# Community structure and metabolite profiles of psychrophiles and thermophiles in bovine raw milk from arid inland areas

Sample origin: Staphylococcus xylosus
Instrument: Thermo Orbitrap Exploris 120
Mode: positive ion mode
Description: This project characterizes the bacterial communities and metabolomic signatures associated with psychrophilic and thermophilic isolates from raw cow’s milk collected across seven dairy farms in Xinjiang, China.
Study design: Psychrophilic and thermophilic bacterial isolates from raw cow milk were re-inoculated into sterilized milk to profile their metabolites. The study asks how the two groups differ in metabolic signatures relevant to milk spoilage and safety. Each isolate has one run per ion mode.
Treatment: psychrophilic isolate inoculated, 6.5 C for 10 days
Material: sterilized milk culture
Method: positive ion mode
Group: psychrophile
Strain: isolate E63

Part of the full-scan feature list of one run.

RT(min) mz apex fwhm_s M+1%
6.70 310.3111 2.8e6 6 -
6.70 984.7519 5.3e5 14 72
6.71 519.1396 5.5e5 32 -
6.71 311.3145 5.2e5 7 -
6.72 383.2047 2.8e7 2 19
6.72 361.2228 9.7e6 2 21
6.72 312.3631 3.3e6 6 21
6.72 406.2807 3.1e6 3 22
6.72 378.2494 2.0e6 2 19
6.72 259.1544 1.4e6 2 14
6.72 743.4199 5.9e5 2 49
6.72 185.0810 5.3e5 2 -
6.73 473.3633 5.2e5 3 36
6.75 536.1663 1.9e6 37 46
6.76 692.5228 7.5e5 48 48
6.77 551.5042 8.6e5 62 41
6.77 788.6152 7.2e5 65 -
6.77 180.0383 7.1e5 3 20
6.77 318.0428 6.6e5 3 24
6.77 786.6017 5.6e5 54 51
6.77 672.4681 5.4e5 54 -
6.77 719.4623 5.0e5 38 -
6.77 279.1595 3.5e7 3 17
6.77 149.0235 2.6e7 3 9
6.77 205.0862 1.5e7 3 14
6.77 684.6509 2.9e6 34 44
6.77 208.0696 2.1e6 3 26
6.77 306.1192 1.9e6 2 36
6.77 330.3008 1.2e6 3 20
6.77 690.5069 9.7e5 41 38
6.77 675.4964 7.1e5 64 50
6.77 688.4917 7.0e5 51 48
6.77 326.6326 6.5e5 2 41
6.77 693.4472 6.1e5 49 -
6.77 698.4831 5.7e5 55 -
6.77 714.5075 5.1e5 36 -
6.77 623.2871 5.1e5 5 -
6.78 577.5199 1.1e6 67 49
6.78 575.5043 9.9e5 62 -
6.78 549.3440 9.3e5 3 33
